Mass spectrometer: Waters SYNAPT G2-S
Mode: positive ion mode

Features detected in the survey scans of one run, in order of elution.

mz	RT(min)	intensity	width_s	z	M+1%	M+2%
256.262	15.89	7.7e2	83	-	-	-
149.045	15.89	5.5e2	29	-	-	-
210.990	15.89	5.4e2	42	-	-	-
815.701	15.97	1.3e3	20	1	57	-
591.531	15.97	7.1e2	29	-	-	-
844.739	15.97	5.7e2	41	-	-	-
827.641	16.03	1.4e3	24	-	-	-
224.063	16.03	7.6e2	50	-	-	-
506.102	16.03	7.2e2	107	-	-	-
737.639	16.03	6.3e2	34	-	-	-
787.599	16.09	1.2e3	98	-	-	-
605.546	16.09	1.1e3	24	-	-	-
432.086	16.09	1.0e3	61	-	-	-
835.594	16.09	7.1e2	25	-	-	-
710.199	16.17	1.1e3	69	-	-	-
284.048	16.17	9.7e2	156	-	-	-
459.474	16.23	8.3e2	62	-	-	-
815.615	16.23	4.2e2	29	-	-	-
413.264	16.23	3.9e2	54	-	-	-
689.206	16.31	7.9e2	44	-	-	-
429.239	16.31	6.7e2	62	-	-	-
760.568	16.31	6.5e2	36	-	-	-
563.071	16.31	5.7e2	106	-	-	-
181.108	16.31	5.3e2	29	-	-	-
357.012	16.37	9.6e2	135	-	-	-
750.516	16.37	9.1e2	69	-	-	-
580.532	16.37	7.8e2	41	-	-	-
223.026	16.37	5.1e2	69	-	-	-
210.158	16.45	8.2e2	91	-	-	-
252.196	16.45	8.0e2	110	-	-	-
764.542	16.45	6.0e2	34	-	-	-
521.134	16.45	5.6e2	86	-	-	-
499.152	16.45	4.8e2	24	-	-	-
780.699	16.45	4.8e2	57	-	-	-
766.692	16.45	3.9e2	15	-	-	-
297.216	16.51	1.3e3	156	-	-	-
523.598	16.51	1.1e3	57	-	-	-
264.195	16.51	6.3e2	29	-	-	-
792.691	16.51	4.8e2	34	-	-	-
207.186	16.51	4.3e2	53	-	-	-
696.646	16.56	1.1e3	98	-	-	-
186.185	16.56	8.7e2	262	-	-	-
782.711	16.56	8.2e2	36	-	-	-
170.117	16.56	5.4e2	110	-	-	-
551.326	16.56	5.3e2	25	-	-	-
765.670	16.56	4.5e2	29	-	-	-
459.468	16.65	1.1e3	20	-	-	-
102.091	16.65	8.8e2	221	-	-	-
644.487	16.65	6.6e2	41	-	-	-
838.772	16.65	6.4e2	17	-	-	-
180.102	16.65	6.2e2	218	-	-	-
154.123	16.65	5.5e2	74	-	-	-
376.257	16.65	4.4e2	20	-	-	-
835.584	16.65	4.4e2	29	-	-	-
250.191	16.65	3.7e2	49	-	-	-
539.164	16.70	9.2e2	152	-	-	-
690.196	16.70	7.2e2	69	-	-	-
373.062	16.70	5.2e2	98	-	-	-
815.657	16.70	5.1e2	81	-	-	-
700.556	16.70	3.7e2	20	-	-	-
152.106	16.79	1.0e3	54	-	-	-
236.200	16.79	9.4e2	49	-	-	-
827.655	16.79	7.1e2	57	-	-	-
176.107	16.79	6.4e2	103	-	-	-
363.311	16.79	6.1e2	54	-	-	-
817.647	16.79	5.6e2	34	-	-	-
295.207	16.79	5.5e2	29	-	-	-
697.651	16.79	4.9e2	66	-	-	-
114.893	16.79	3.7e2	29	-	-	-
764.531	16.84	1.1e3	66	1	60	-
380.293	16.84	9.1e2	218	-	-	-
239.147	16.84	8.1e2	41	-	-	-
814.625	16.84	7.4e2	25	-	-	-
305.186	16.84	6.5e2	155	-	-	-
792.705	16.84	6.4e2	20	1	70	-
221.138	16.84	6.0e2	243	-	-	-
578.126	16.84	5.7e2	25	-	-	-
694.176	16.84	5.2e2	37	-	-	-
147.066	16.84	5.0e2	86	-	-	-
813.622	16.84	4.7e2	61	-	-	-
245.148	16.84	4.4e2	32	-	-	-
357.209	16.84	4.3e2	42	-	-	-
311.268	16.84	4.3e2	15	-	-	-
786.598	16.93	1.4e3	127	-	-	-
787.611	16.93	1.2e3	37	-	-	-
831.688	16.93	1.0e3	57	-	-	-
158.154	16.93	8.2e2	221	-	-	-
640.579	16.93	7.8e2	98	-	-	-
801.630	16.93	7.7e2	42	-	-	-
179.117	16.93	6.0e2	61	-	-	-
847.755	16.93	5.7e2	41	-	-	-
235.183	16.93	5.2e2	44	-	-	-
282.278	16.93	4.7e2	69	-	-	-
109.101	16.93	4.7e2	37	-	-	-
841.662	16.98	1.0e3	34	-	-	-
210.155	16.98	9.8e2	49	-	-	-
608.383	16.98	9.2e2	29	-	-	-
226.143	16.98	8.7e2	287	-	-	-
224.164	16.98	8.1e2	213	-	-	-
644.492	16.98	5.9e2	41	-	-	-
223.081	16.98	5.9e2	49	-	-	-
821.737	16.98	5.5e2	79	-	-	-
282.205	16.98	5.5e2	132	-	-	-
835.747	16.98	4.5e2	34	-	-	-
223.179	16.98	4.3e2	17	-	-	-
121.101	16.98	3.6e2	29	-	-	-
155.118	16.98	3.6e2	37	-	-	-
519.135	17.04	1.1e3	135	-	-	-
328.209	17.04	8.6e2	115	-	-	-
813.608	17.04	7.1e2	29	-	-	-
607.383	17.04	7.1e2	79	-	-	-
284.294	17.04	6.6e2	209	-	-	-
760.576	17.04	6.2e2	57	-	-	-
383.139	17.04	4.9e2	41	-	-	-
784.485	17.04	4.6e2	36	-	-	-
197.165	17.04	3.5e2	41	-	-	-
764.213	17.12	1.3e3	62	-	-	-
227.200	17.12	1.1e3	184	-	-	-
280.191	17.12	7.9e2	324	-	-	-
292.190	17.12	7.6e2	160	-	-	-
520.137	17.12	7.1e2	245	-	-	-
149.060	17.12	6.7e2	139	-	-	-
281.186	17.12	6.7e2	164	-	-	-
290.175	17.12	6.2e2	49	-	-	-
551.328	17.12	5.5e2	147	-	-	-
343.991	17.12	5.3e2	73	-	-	-
790.584	17.12	3.7e2	41	-	-	-
520.330	17.18	8.5e2	62	-	-	-
556.445	17.18	7.9e2	57	-	-	-
600.470	17.18	7.1e2	49	-	-	-
669.617	17.18	5.6e2	71	-	-	-
690.189	17.18	5.4e2	66	-	-	-
254.137	17.18	4.3e2	46	-	-	-
267.209	17.18	3.9e2	29	-	-	-
206.117	17.26	1.2e3	250	-	-	-
341.352	17.26	7.7e2	127	-	-	-
615.177	17.26	7.6e2	144	-	-	-
279.205	17.26	7.1e2	73	-	-	-
151.097	17.26	6.9e2	204	-	-	-
711.210	17.26	5.9e2	49	-	-	-
270.315	17.26	5.8e2	300	-	-	-
482.401	17.26	4.9e2	42	-	-	-
546.397	17.26	4.6e2	34	-	-	-
167.119	17.26	3.7e2	42	-	-	-
251.046	17.32	7.9e2	225	-	-	-
225.196	17.32	7.1e2	304	-	-	-
256.263	17.32	6.1e2	123	-	-	-
239.176	17.32	5.1e2	74	-	-	-
837.604	17.32	5.0e2	46	-	-	-
732.546	17.32	4.5e2	42	-	-	-
227.185	17.40	1.0e3	86	-	-	-
564.358	17.40	9.4e2	90	-	-	-
794.711	17.40	8.5e2	111	-	-	-
764.221	17.40	8.3e2	29	-	-	-
212.164	17.40	8.2e2	279	-	-	-
399.357	17.40	6.8e2	108	-	-	-
369.349	17.40	6.6e2	57	-	-	-
335.340	17.40	5.4e2	32	-	-	-
268.995	17.40	4.8e2	29	-	-	-
837.771	17.40	4.6e2	44	-	-	-
570.454	17.40	4.2e2	37	-	-	-
237.159	17.46	1.1e3	270	-	-	-
689.185	17.46	9.9e2	140	-	-	-
309.188	17.46	9.0e2	242	-	-	-
238.181	17.46	8.5e2	128	-	-	-
225.161	17.46	7.0e2	49	-	-	-
355.218	17.46	5.7e2	78	-	-	-
401.984	17.46	5.6e2	46	-	-	-
164.107	17.46	4.7e2	32	-	-	-
814.621	17.46	4.6e2	29	-	-	-
599.501	17.46	4.3e2	36	-	-	-
608.388	17.52	9.6e2	91	-	-	-
843.671	17.52	7.7e2	102	-	-	-
251.177	17.52	6.8e2	93	-	-	-
181.133	17.52	6.6e2	262	-	-	-
823.749	17.52	6.4e2	127	-	-	-
824.777	17.52	5.0e2	37	-	-	-
678.477	17.52	5.0e2	37	-	-	-
252.204	17.52	4.7e2	53	-	-	-
245.150	17.52	4.5e2	20	-	-	-
436.356	17.52	4.5e2	98	-	-	-
409.181	17.52	4.4e2	29	-	-	-
621.395	17.52	3.8e2	32	-	-	-
689.205	17.60	1.2e3	29	-	-	-
311.204	17.60	1.1e3	164	-	-	-
331.207	17.60	7.5e2	66	-	-	-
445.081	17.60	7.2e2	246	-	-	-
261.196	17.60	7.0e2	245	-	-	-
325.328	17.60	6.7e2	287	-	-	-
432.283	17.60	6.5e2	32	-	-	-
250.180	17.60	6.0e2	118	-	-	-
688.522	17.60	4.9e2	62	-	-	-
746.560	17.60	4.4e2	110	-	-	-
796.737	17.66	1.0e3	78	-	-	-
195.122	17.66	9.0e2	233	-	-	-
234.185	17.66	8.9e2	275	-	-	-
468.386	17.66	8.7e2	179	-	-	-
834.755	17.66	7.4e2	103	-	-	-
537.478	17.66	7.1e2	34	-	-	-
290.173	17.66	6.8e2	37	-	-	-
313.320	17.66	6.4e2	20	-	-	-
672.525	17.66	6.0e2	115	-	-	-
193.144	17.66	6.0e2	62	-	-	-
780.240	17.66	5.6e2	49	-	-	-
512.419	17.66	5.6e2	54	-	-	-
208.133	17.66	5.3e2	74	-	-	-
179.118	17.66	4.5e2	90	-	-	-
215.256	17.66	3.4e2	49	-	-	-
193.147	17.74	7.3e2	66	-	-	-
549.483	17.74	7.2e2	167	-	-	-
793.677	17.74	7.1e2	64	-	-	-
652.409	17.74	7.0e2	103	-	-	-
814.632	17.74	6.2e2	106	-	-	-
135.080	17.74	4.0e2	73	-	-	-
297.299	17.74	3.9e2	29	-	-	-
192.980	17.74	3.9e2	32	-	-	-
242.285	17.80	1.2e3	54	-	-	-
693.175	17.80	9.9e2	139	-	-	-
628.494	17.80	5.9e2	144	-	-	-
843.689	17.80	5.5e2	132	-	-	-
780.702	17.80	4.6e2	94	-	-	-
710.204	17.88	1.1e3	250	-	-	-
228.102	17.88	8.5e2	234	-	-	-
644.490	17.88	7.0e2	62	-	-	-
526.428	17.88	5.5e2	127	-	-	-
681.492	17.88	4.6e2	41	-	-	-
835.754	17.88	4.3e2	62	-	-	-
763.229	17.94	1.4e3	42	-	-	-
430.386	17.94	1.1e3	172	-	-	-
750.512	17.94	9.0e2	45	-	-	-
441.320	17.94	7.9e2	213	-	-	-
363.308	17.94	7.5e2	152	-	-	-
822.734	17.94	4.0e2	20	-	-	-
272.258	17.94	3.8e2	37	-	-	-
732.537	17.94	3.7e2	17	-	-	-
166.159	18.00	8.7e2	246	-	-	-
182.172	18.00	5.9e2	135	-	-	-
181.158	18.00	5.9e2	90	-	-	-
154.123	18.00	5.2e2	91	-	-	-
496.417	18.00	4.3e2	49	-	-	-
149.095	18.00	3.7e2	29	-	-	-
407.335	18.08	8.7e2	237	-	-	-
178.124	18.08	7.6e2	49	-	-	-
701.403	18.08	6.2e2	69	-	-	-
710.211	18.08	5.2e2	29	-	-	-
191.001	18.08	4.2e2	64	-	-	-
641.587	18.08	3.4e2	45	-	-	-
539.159	18.14	8.5e2	144	-	-	-
768.704	18.14	7.7e2	37	-	-	-
788.615	18.14	6.7e2	20	-	-	-
565.519	18.14	6.2e2	66	-	-	-
523.601	18.14	5.5e2	17	-	-	-
223.181	18.14	3.8e2	49	-	-	-
607.390	18.22	9.1e2	127	-	-	-
665.457	18.22	8.7e2	185	-	-	-
584.470	18.22	6.6e2	164	-	-	-
711.208	18.22	5.9e2	90	-	-	-
118.065	18.22	5.0e2	111	-	-	-
608.382	18.28	1.2e3	78	-	-	-
427.387	18.28	1.0e3	221	-	-	-
400.985	18.28	8.5e2	49	-	-	-
269.266	18.28	8.0e2	266	-	-	-
707.132	18.28	6.5e2	25	-	-	-
658.507	18.28	6.3e2	62	-	-	-
163.075	18.28	6.2e2	37	-	-	-
690.200	18.28	5.8e2	64	-	-	-
238.198	18.28	4.7e2	37	-	-	-
476.304	18.36	1.0e3	250	-	-	-
312.361	18.36	9.3e2	110	-	-	-
794.723	18.36	7.7e2	66	-	-	-
564.360	18.36	7.4e2	54	-	-	-
740.459	18.36	6.4e2	115	-	-	-
308.233	18.36	5.9e2	50	-	-	-
752.630	18.36	5.8e2	29	-	-	-
105.033	18.36	4.6e2	91	-	-	-
634.446	18.36	4.0e2	61	-	-	-
151.123	18.36	3.9e2	83	-	-	-
723.511	18.42	1.3e3	81	-	-	-
283.174	18.42	1.3e3	221	-	-	-
707.123	18.42	9.9e2	37	-	-	-
696.645	18.42	6.3e2	135	-	-	-
253.191	18.42	6.1e2	62	-	-	-
816.638	18.42	6.0e2	91	-	-	-
285.289	18.42	5.9e2	45	-	-	-
822.742	18.42	5.9e2	32	-	-	-
262.180	18.42	5.7e2	49	-	-	-
370.385	18.42	4.8e2	42	-	-	-
149.045	18.42	4.3e2	29	-	-	-
760.587	18.42	3.7e2	57	-	-	-
521.135	18.42	3.5e2	57	-	-	-
247.180	18.48	1.4e3	24	-	-	-
779.157	18.48	9.7e2	41	-	-	-
600.466	18.48	7.9e2	230	-	-	-
220.170	18.48	6.3e2	167	-	-	-
202.180	18.48	5.2e2	127	-	-	-
284.026	18.48	4.5e2	118	-	-	-
432.279	18.56	1.2e3	140	-	-	-
211.181	18.56	7.2e2	147	-	-	-
208.132	18.56	5.6e2	34	-	-	-
533.340	18.56	5.1e2	25	-	-	-
268.994	18.56	4.0e2	49	-	-	-
324.231	18.56	3.7e2	17	-	-	-
779.138	18.62	1.0e3	22	-	-	-
459.278	18.62	8.6e2	94	-	-	-
439.197	18.62	8.4e2	135	-	-	-
267.207	18.62	5.4e2	69	-	-	-
284.048	18.62	4.1e2	20	-	-	-
415.251	18.70	1.2e3	218	-	-	-
522.588	18.70	8.0e2	37	-	-	-
182.173	18.70	6.4e2	41	-	-	-
841.665	18.70	5.7e2	155	-	-	-
198.184	18.70	4.6e2	32	-	-	-
546.399	18.70	4.5e2	71	-	-	-
432.085	18.70	4.5e2	78	-	-	-
343.991	18.70	3.6e2	32	-	-	-
832.684	18.70	3.5e2	22	-	-	-
815.624	18.70	3.3e2	25	-	-	-
239.148	18.76	9.3e2	177	-	-	-
381.252	18.76	8.9e2	20	-	-	-
652.411	18.76	7.6e2	34	-	-	-
792.667	18.76	7.2e2	144	-	-	-
752.638	18.76	6.8e2	41	-	-	-
175.133	18.76	6.5e2	287	-	-	-
213.241	18.76	5.6e2	130	-	-	-
308.025	18.76	5.1e2	71	-	-	-
109.101	18.76	4.5e2	53	-	-	-
239.175	18.76	4.4e2	66	-	-	-
335.167	18.76	3.9e2	42	-	-	-
496.417	18.84	6.8e2	83	-	-	-
796.729	18.84	6.1e2	57	-	-	-
502.371	18.84	5.1e2	78	-	-	-
845.698	18.90	1.0e3	57	-	-	-
556.439	18.90	1.0e3	91	-	-	-
184.170	18.90	8.3e2	140	-	-	-
327.077	18.90	8.0e2	241	-	-	-
354.283	18.90	6.7e2	255	-	-	-
236.164	18.90	5.8e2	204	-	-	-
546.396	18.90	5.4e2	120	-	-	-
252.196	18.90	5.2e2	29	-	-	-
164.107	18.90	4.9e2	66	-	-	-
358.043	18.90	4.8e2	66	-	-	-
314.279	18.90	4.0e2	24	-	-	-
277.191	18.96	9.0e2	152	-	-	-
640.585	18.96	6.4e2	94	-	-	-
413.264	18.96	5.3e2	128	-	-	-
223.145	18.96	4.9e2	20	-	-	-
282.278	18.96	4.8e2	29	-	-	-
806.719	18.96	4.4e2	54	-	-	-
311.268	18.96	4.1e2	143	-	-	-
758.569	18.96	3.8e2	62	-	-	-
238.195	18.96	3.5e2	44	-	-	-
320.294	19.04	8.2e2	234	-	-	-
207.185	19.04	7.6e2	160	-	-	-
431.080	19.04	7.4e2	61	-	-	-
279.206	19.04	6.5e2	54	-	-	-
751.522	19.04	5.1e2	29	-	-	-
753.633	19.04	4.9e2	37	-	-	-
344.299	19.04	4.8e2	37	-	-	-
322.713	19.04	4.7e2	29	-	-	-
474.999	19.04	4.1e2	20	-	-	-
564.355	19.10	8.9e2	197	-	-	-
289.138	19.10	8.0e2	41	-	-	-
690.193	19.10	6.8e2	24	-	-	-
652.400	19.10	6.2e2	20	-	-	-
328.210	19.10	6.0e2	98	-	-	-
185.165	19.10	5.7e2	148	-	-	-
477.302	19.10	4.8e2	41	-	-	-
271.152	19.10	4.6e2	37	-	-	-
846.652	19.10	3.9e2	37	-	-	-
182.190	19.18	1.2e3	86	-	-	-
264.196	19.18	7.4e2	54	-	-	-
688.521	19.18	6.3e2	41	-	-	-
696.434	19.18	6.2e2	292	-	-	-
570.454	19.18	6.2e2	143	-	-	-
153.102	19.18	5.9e2	110	-	-	-
787.612	19.18	5.7e2	71	-	-	-
740.462	19.18	5.3e2	78	-	-	-
166.134	19.18	5.1e2	81	-	-	-
165.139	19.18	4.0e2	118	-	-	-
540.159	19.18	3.6e2	22	-	-	-
124.087	19.24	1.4e3	234	-	-	-
307.200	19.24	1.3e3	86	-	-	-
210.157	19.24	1.1e3	192	-	-	-
710.194	19.24	7.9e2	37	-	-	-
608.393	19.24	7.2e2	49	-	-	-
672.520	19.24	7.1e2	32	-	-	-
614.482	19.24	6.9e2	167	-	-	-
669.619	19.24	6.6e2	127	-	-	-
162.092	19.24	6.2e2	189	-	-	-
299.160	19.24	5.7e2	192	-	-	-
292.189	19.24	4.9e2	74	-	-	-
834.749	19.24	4.9e2	25	-	-	-
501.148	19.24	3.9e2	29	-	-	-
343.294	19.32	1.4e3	278	-	-	-
540.444	19.32	6.4e2	90	-	-	-
845.688	19.32	6.2e2	29	-	-	-
389.396	19.32	5.5e2	180	-	-	-
832.679	19.32	5.0e2	25	-	-	-
174.090	19.32	4.9e2	41	-	-	-
401.263	19.32	4.8e2	103	-	-	-
